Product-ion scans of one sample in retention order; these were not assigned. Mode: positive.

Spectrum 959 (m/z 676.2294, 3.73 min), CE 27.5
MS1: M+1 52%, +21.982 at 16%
(557.1662 : 122) (616.1789 : 1000)

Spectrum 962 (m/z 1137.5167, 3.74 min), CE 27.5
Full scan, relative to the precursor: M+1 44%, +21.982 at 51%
(91.9500 : 287) (96.9617 : 99)
(104.1077 : 187) (118.0711 : 83)
(127.9700 : 85) (200.1968 : 102)
(565.0701 : 108) (577.8564 : 106)
(616.1780 : 1000) (724.0386 : 99)
(737.5228 : 157)

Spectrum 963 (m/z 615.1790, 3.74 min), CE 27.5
(59.9967 : 147) (91.9509 : 345)
(387.7684 : 183) (556.1710 : 374)
(615.1871 : 1000)

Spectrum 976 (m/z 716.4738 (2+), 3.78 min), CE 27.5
(133.0864 : 400) (138.8293 : 52)
(155.0697 : 48) (177.1132 : 116)
(184.0741 : 90) (197.3523 : 43)
(199.0973 : 51) (287.1493 : 52)
(309.2794 : 1000) (657.9366 : 51)
(902.4077 : 45)

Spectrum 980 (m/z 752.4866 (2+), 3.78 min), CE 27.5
(104.2771 : 56) (121.1012 : 60)
(133.0767 : 87) (133.0863 : 547)
(165.5766 : 71) (177.1126 : 74)
(197.9847 : 77) (200.3264 : 60)
(239.1497 : 75) (272.3157 : 63)
(300.6672 : 73) (309.2794 : 1000)
(310.2826 : 183) (658.4108 : 77)

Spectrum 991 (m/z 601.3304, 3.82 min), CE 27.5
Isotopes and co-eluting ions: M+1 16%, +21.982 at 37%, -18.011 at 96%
(91.9497 : 717) (142.0810 : 141)
(148.8410 : 162) (155.0107 : 205)
(184.0740 : 1000) (206.1166 : 174)
(315.7206 : 156) (341.3059 : 656)

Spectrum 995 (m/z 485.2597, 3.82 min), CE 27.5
(91.9521 : 1000) (146.9828 : 337)
(190.9844 : 203) (277.1815 : 210)
(310.9417 : 206) (356.9668 : 188)
(485.2626 : 330)

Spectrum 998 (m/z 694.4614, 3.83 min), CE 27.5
(64.9173 : 225) (87.8745 : 253)
(89.0600 : 1000) (91.9478 : 323)
(91.9531 : 676) (133.0866 : 394)
(184.0738 : 698) (259.7309 : 286)
(309.2791 : 801) (350.0693 : 256)
(423.4315 : 255)

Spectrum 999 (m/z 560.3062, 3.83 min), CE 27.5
(91.9494 : 225) (91.9541 : 147)
(104.1072 : 1000) (104.9387 : 152)
(128.9479 : 146) (131.0708 : 140)
(501.2909 : 201)

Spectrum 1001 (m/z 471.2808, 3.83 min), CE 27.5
(57.0728 : 442) (91.9508 : 1000)
(174.9256 : 604) (235.0895 : 866)
(386.9958 : 655)

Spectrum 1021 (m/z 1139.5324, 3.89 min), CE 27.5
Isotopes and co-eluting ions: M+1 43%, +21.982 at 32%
(86.0966 : 97) (146.9819 : 73)
(487.2794 : 74) (488.2829 : 52)
(546.3572 : 52) (547.3588 : 66)
(616.1784 : 1000)

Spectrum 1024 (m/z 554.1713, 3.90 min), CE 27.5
(91.9522 : 866) (104.1074 : 1000)
(170.9163 : 290) (184.0739 : 600)
(199.8471 : 357) (207.0289 : 343)
(477.0479 : 379)

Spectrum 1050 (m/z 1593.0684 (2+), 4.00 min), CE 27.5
(487.2808 : 602) (538.3880 : 48)
(546.3547 : 1000) (1069.7213 : 144)

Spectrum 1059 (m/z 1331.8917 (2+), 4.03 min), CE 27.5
(487.2809 : 791) (488.2841 : 122)
(546.3547 : 1000) (547.3576 : 183)
(1069.7211 : 79)

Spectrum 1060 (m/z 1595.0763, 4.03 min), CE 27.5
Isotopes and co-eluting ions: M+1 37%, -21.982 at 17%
(146.9821 : 66) (487.2809 : 1000)
(488.2841 : 523) (489.2870 : 138)
(538.3911 : 41) (546.3546 : 792)
(547.3580 : 488) (548.3604 : 152)

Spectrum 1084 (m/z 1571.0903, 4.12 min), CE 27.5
(184.0746 : 1000) (184.0874 : 197)
(187.3533 : 120) (227.1038 : 155)
(477.0608 : 174) (487.2829 : 671)
(488.2858 : 181) (495.6335 : 164)
(503.2137 : 163) (506.3636 : 200)
(524.3723 : 964) (546.3577 : 492)
(1069.7520 : 191) (1337.8900 : 209)

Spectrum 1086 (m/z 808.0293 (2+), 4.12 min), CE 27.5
(133.0856 : 517) (146.5883 : 365)
(184.0739 : 995) (260.2426 : 552)
(264.6407 : 556) (309.2815 : 875)
(318.6891 : 650) (323.9055 : 545)
(343.1393 : 590) (487.2791 : 850)
(546.3596 : 1000) (553.6960 : 693)
(660.2853 : 967)

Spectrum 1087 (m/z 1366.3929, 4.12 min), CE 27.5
(95.0180 : 41) (104.1073 : 1000)
(105.1109 : 82) (146.9834 : 61)
(147.9723 : 44) (154.1194 : 41)
(487.2807 : 724) (488.2845 : 241)
(546.3559 : 510) (546.4402 : 66)
(547.3571 : 144)

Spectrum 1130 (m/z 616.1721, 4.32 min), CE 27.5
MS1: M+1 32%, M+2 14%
(79.8722 : 190) (86.0967 : 390)
(91.9507 : 586) (146.9822 : 1000)
(191.9687 : 185) (295.2823 : 217)
(411.3448 : 303) (433.3323 : 252)
(460.1652 : 192) (557.1604 : 446)
(559.0237 : 223)

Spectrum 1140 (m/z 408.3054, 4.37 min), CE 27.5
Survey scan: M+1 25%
(81.0187 : 1000) (91.9498 : 246)
(94.0267 : 388) (104.0903 : 231)
(131.0300 : 239) (246.2720 : 233)
(250.1784 : 455)

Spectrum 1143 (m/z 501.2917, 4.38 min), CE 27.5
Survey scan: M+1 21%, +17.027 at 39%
(91.9511 : 999) (146.9828 : 349)
(214.0630 : 256) (316.3122 : 301)
(331.7185 : 254) (379.2633 : 264)
(401.1961 : 295) (469.3843 : 329)
(501.2961 : 1000)

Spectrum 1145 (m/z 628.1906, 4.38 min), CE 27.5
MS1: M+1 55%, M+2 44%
(64.0727 : 159) (79.0480 : 183)
(91.9480 : 222) (91.9531 : 411)
(104.1074 : 1000) (184.0737 : 281)
(238.2001 : 231) (354.3642 : 192)
(407.9033 : 219) (425.9943 : 210)
(501.2988 : 458)

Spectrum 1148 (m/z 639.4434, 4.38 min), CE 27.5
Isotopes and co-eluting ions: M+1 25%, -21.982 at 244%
(77.9238 : 144) (91.9500 : 352)
(91.9549 : 173) (453.2527 : 155)
(456.3820 : 1000) (513.3267 : 173)
(580.3749 : 264)

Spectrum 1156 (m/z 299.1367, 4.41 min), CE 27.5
(91.9487 : 31) (91.9536 : 52)
(254.1180 : 26) (271.1451 : 107)
(299.1398 : 1000)

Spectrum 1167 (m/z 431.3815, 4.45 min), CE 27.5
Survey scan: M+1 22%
(91.9516 : 1000) (96.1243 : 236)
(104.8971 : 278) (234.9442 : 293)
(405.1433 : 279) (409.3300 : 275)

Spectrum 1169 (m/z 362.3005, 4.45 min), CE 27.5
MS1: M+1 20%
(91.9538 : 29) (172.0051 : 21)
(264.2670 : 20) (342.9417 : 18)
(362.3040 : 1000)

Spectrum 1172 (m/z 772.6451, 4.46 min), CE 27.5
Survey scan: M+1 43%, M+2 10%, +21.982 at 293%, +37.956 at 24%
(70.0383 : 346) (70.0648 : 301)
(89.0600 : 1000) (91.9502 : 467)
(133.0864 : 562) (148.1395 : 378)
(160.8239 : 431) (184.0737 : 760)
(218.1222 : 406) (407.1935 : 398)
(412.2387 : 425)

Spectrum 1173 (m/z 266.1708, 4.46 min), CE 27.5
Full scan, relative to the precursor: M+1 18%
(51.9565 : 15) (87.1137 : 16)
(91.9519 : 36) (163.9694 : 19)
(182.9526 : 17) (220.1685 : 35)
(238.0284 : 16) (266.1734 : 1000)

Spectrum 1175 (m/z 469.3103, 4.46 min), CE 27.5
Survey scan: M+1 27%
(91.9528 : 100) (113.9655 : 48)
(208.9610 : 56) (344.1629 : 55)
(437.2697 : 295) (469.3122 : 1000)

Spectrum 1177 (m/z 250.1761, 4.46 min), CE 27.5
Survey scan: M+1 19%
(179.8624 : 9) (183.5539 : 10)
(250.1785 : 1000)

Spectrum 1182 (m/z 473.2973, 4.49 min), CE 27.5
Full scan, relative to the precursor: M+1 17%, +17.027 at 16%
(86.0347 : 382) (91.9504 : 921)
(318.9429 : 471) (390.7840 : 465)
(473.3000 : 1000)

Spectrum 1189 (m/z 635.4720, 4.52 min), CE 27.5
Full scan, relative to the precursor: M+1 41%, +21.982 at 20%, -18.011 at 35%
(86.0971 : 45) (184.0739 : 1000)

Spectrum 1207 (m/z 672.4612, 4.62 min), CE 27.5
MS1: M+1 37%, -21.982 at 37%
(91.9517 : 73) (128.1369 : 20)
(151.9752 : 21) (176.9676 : 22)
(219.1758 : 63) (313.2733 : 95)
(551.9827 : 19) (585.2717 : 23)
(668.9725 : 22) (672.4679 : 1000)

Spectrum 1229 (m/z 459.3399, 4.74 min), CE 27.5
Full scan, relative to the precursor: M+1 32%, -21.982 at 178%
(51.0379 : 55) (91.9517 : 52)
(146.9824 : 36) (216.8551 : 18)
(232.2613 : 17) (313.2727 : 22)
(459.3433 : 1000)

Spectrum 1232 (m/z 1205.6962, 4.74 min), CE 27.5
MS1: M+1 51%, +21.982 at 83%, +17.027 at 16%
(89.0599 : 64) (91.9499 : 141)
(126.0553 : 157) (130.8254 : 63)
(134.9153 : 65) (138.0557 : 232)
(144.0656 : 303) (168.0661 : 148)
(186.0766 : 727) (204.0870 : 1000)
(366.1409 : 359) (498.4506 : 134)
(541.1498 : 85) (572.2285 : 81)
(674.4045 : 67) (846.5217 : 72)
(1048.0400 : 67) (1140.0945 : 85)
(1187.3826 : 93)

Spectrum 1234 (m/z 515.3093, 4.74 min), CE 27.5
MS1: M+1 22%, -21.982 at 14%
(91.9524 : 866) (146.9822 : 960)
(208.8056 : 240) (369.3375 : 391)
(515.3110 : 1000)

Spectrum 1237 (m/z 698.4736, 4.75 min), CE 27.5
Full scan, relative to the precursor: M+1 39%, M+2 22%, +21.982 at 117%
(56.0668 : 119) (91.9512 : 245)
(112.9985 : 157) (219.1754 : 428)
(289.1495 : 176) (339.2893 : 1000)
(501.2169 : 171)

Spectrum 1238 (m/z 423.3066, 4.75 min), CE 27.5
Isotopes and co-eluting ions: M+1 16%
(91.9506 : 326) (144.0101 : 153)
(156.1747 : 210) (169.9202 : 167)
(259.2346 : 170) (278.2916 : 175)
(423.3099 : 1000)

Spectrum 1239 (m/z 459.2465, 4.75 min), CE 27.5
(51.0379 : 1000) (62.0328 : 328)
(84.8736 : 415) (91.9547 : 613)
(146.9826 : 483) (183.8161 : 378)
(200.1433 : 388) (459.2484 : 640)

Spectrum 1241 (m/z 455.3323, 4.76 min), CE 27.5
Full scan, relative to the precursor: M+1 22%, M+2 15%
(66.0345 : 34) (68.0553 : 37)
(91.9506 : 77) (433.8875 : 45)
(455.3358 : 1000)

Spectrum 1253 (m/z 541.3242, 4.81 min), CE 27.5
(91.9496 : 674) (91.9547 : 338)
(146.9833 : 309) (203.9796 : 253)
(352.0026 : 239) (435.0894 : 250)
(484.5547 : 275) (511.7817 : 234)
(541.3317 : 1000)

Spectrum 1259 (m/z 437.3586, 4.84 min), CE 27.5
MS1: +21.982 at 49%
(52.0165 : 60) (55.0021 : 59)
(82.0757 : 66) (91.9504 : 191)
(238.1642 : 84) (323.3605 : 78)
(437.3605 : 1000)

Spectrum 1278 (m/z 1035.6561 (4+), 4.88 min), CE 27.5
(309.2795 : 1000) (315.8193 : 327)
(509.3768 : 384) (638.8500 : 388)
(668.4848 : 463) (953.1622 : 416)
(1597.5554 : 450) (1842.6006 : 428)
(2876.3362 : 475)

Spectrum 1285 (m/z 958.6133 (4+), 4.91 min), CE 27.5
(263.2354 : 132) (302.9146 : 126)
(307.2658 : 156) (309.2789 : 1000)
(310.2842 : 308) (327.2029 : 211)
(416.9677 : 152) (508.6378 : 318)
(580.1505 : 166) (722.0450 : 182)
(1670.4460 : 204) (2565.9431 : 215)
(3345.7659 : 219) (3485.4568 : 216)

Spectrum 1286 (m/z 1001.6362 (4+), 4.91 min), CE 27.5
(309.2795 : 1000) (472.9945 : 247)
(644.4242 : 239) (683.7582 : 231)
(698.6141 : 221) (842.2110 : 229)
(869.9082 : 239) (1292.7821 : 252)
(3540.2393 : 376)

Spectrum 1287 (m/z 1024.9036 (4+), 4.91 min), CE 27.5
(282.0363 : 213) (296.7611 : 237)
(308.5089 : 204) (309.2805 : 1000)
(329.6275 : 241) (400.3618 : 286)
(491.2622 : 283) (508.4550 : 312)
(891.7711 : 379) (988.0826 : 314)
(1380.0521 : 420) (1625.1625 : 354)
(2488.8096 : 323)

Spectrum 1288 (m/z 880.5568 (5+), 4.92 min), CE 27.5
(309.2796 : 1000) (385.7789 : 191)
(392.9183 : 198) (1591.0258 : 282)
(3408.5103 : 324)

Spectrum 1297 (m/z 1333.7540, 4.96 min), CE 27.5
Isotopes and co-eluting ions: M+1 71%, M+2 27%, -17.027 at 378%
(126.0551 : 183) (138.0555 : 312)
(144.0656 : 153) (164.1368 : 105)
(186.0769 : 460) (204.0875 : 1000)
(221.9035 : 112) (264.2698 : 618)
(290.0885 : 132) (421.9494 : 140)
(464.4470 : 205) (508.3697 : 200)
(508.4472 : 156) (660.0561 : 137)

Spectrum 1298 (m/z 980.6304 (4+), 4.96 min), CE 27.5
(307.2638 : 190) (307.4152 : 113)
(309.2802 : 1000) (310.2827 : 145)
(378.9018 : 136) (678.5494 : 177)
(1422.6406 : 238) (2539.6042 : 188)
(2953.0986 : 207)

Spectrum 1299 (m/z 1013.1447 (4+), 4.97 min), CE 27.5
(309.2793 : 1000) (321.0045 : 157)
(338.1378 : 188) (357.8903 : 152)
(461.7339 : 147) (473.2777 : 193)
(709.1650 : 190) (985.3489 : 196)
(2610.8508 : 295) (2847.9568 : 266)
(3796.2148 : 282)

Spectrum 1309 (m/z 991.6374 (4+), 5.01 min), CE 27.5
(307.2654 : 143) (309.2797 : 1000)
(310.2827 : 204) (312.4358 : 111)
(317.6706 : 102) (380.3847 : 134)
(451.3470 : 136)

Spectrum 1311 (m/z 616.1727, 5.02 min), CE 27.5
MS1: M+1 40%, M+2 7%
(58.0325 : 91) (91.9501 : 291)
(91.9553 : 116) (145.9976 : 107)
(158.1036 : 119) (236.0389 : 150)
(557.1629 : 357) (577.8161 : 128)
(616.1796 : 1000)

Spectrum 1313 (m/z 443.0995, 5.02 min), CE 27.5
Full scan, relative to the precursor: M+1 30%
(85.0310 : 31) (91.9525 : 151)
(321.0077 : 38) (443.1038 : 1000)

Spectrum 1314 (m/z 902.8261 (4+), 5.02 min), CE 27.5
(265.3718 : 95) (267.5412 : 99)
(291.7279 : 94) (309.2793 : 1000)
(496.2847 : 111) (603.5277 : 192)
(2656.4124 : 151)

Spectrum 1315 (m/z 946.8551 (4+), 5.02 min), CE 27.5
(297.8645 : 105) (307.2620 : 158)
(309.2800 : 1000) (310.2817 : 212)
(317.9125 : 154) (478.5069 : 140)
(508.5182 : 162) (713.2748 : 149)
(963.6757 : 157)

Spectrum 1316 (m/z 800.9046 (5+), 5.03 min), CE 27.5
(309.2782 : 1000) (319.1947 : 144)
(385.8784 : 142) (470.9616 : 165)
(803.2535 : 193) (875.7977 : 178)
(924.9585 : 197) (1137.6625 : 196)
(2716.6472 : 207)

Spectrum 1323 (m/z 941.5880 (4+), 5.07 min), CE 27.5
(309.2801 : 1000) (310.2840 : 194)
(409.3798 : 149) (412.5947 : 134)
(1230.9988 : 184) (1326.8170 : 155)

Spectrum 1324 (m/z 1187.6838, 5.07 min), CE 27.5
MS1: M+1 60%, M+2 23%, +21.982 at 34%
(91.9482 : 219) (91.9547 : 215)
(111.8893 : 51) (126.0554 : 282)
(138.0556 : 246) (144.0661 : 312)
(157.0003 : 58) (168.0657 : 116)
(186.0768 : 965) (204.0875 : 1000)
(264.2700 : 133) (311.6838 : 68)
(366.1391 : 361) (712.1054 : 65)

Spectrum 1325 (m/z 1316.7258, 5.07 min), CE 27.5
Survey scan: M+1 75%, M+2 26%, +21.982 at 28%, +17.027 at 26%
(91.9501 : 233) (91.9553 : 106)
(126.0555 : 196) (138.0552 : 181)
(144.0658 : 258) (167.9132 : 101)
(186.0768 : 577) (204.0873 : 1000)
(264.2692 : 706) (464.4477 : 137)
(572.2556 : 104) (969.6506 : 141)

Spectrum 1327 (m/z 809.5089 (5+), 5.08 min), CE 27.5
(283.2631 : 246) (288.8479 : 247)
(309.2792 : 1000) (333.5419 : 287)
(354.5475 : 309) (428.2330 : 280)
(576.8960 : 317) (659.7427 : 368)
(830.9963 : 423) (1305.9786 : 350)
(1319.2911 : 408)

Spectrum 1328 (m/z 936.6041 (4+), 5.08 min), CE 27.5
(300.1617 : 101) (309.2805 : 1000)
(310.2824 : 223) (325.5419 : 103)
(400.4537 : 125) (414.8429 : 95)
(474.6496 : 108) (1372.4534 : 139)
(1892.1033 : 163)

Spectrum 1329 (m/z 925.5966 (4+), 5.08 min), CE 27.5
(300.6070 : 112) (307.2635 : 105)
(309.2803 : 1000) (310.2833 : 221)
(1595.6173 : 188) (1596.0294 : 153)
(2022.4711 : 150) (2836.4062 : 211)
(2837.4141 : 217) (3417.0200 : 203)

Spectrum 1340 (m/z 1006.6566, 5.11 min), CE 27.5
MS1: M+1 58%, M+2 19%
(74.0066 : 258) (89.0601 : 1000)
(91.9518 : 928) (133.0864 : 669)
(144.1609 : 321) (146.0514 : 290)
(225.9019 : 296) (239.8700 : 387)
(309.2791 : 619) (314.9968 : 313)
(321.1347 : 426) (527.2966 : 360)

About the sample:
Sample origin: Mus musculus
Acquired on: Thermo Q Exactive Orbitrap
Medium: linoleic acid-enriched diet
Material: blood plasma
Treatment: dimethyl fumarate
Sample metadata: chromatography: Reversed phase; Thermo Acclaim C30 (150 x 2.1mm,3um); diet: LA; sample source: Plasma
Title: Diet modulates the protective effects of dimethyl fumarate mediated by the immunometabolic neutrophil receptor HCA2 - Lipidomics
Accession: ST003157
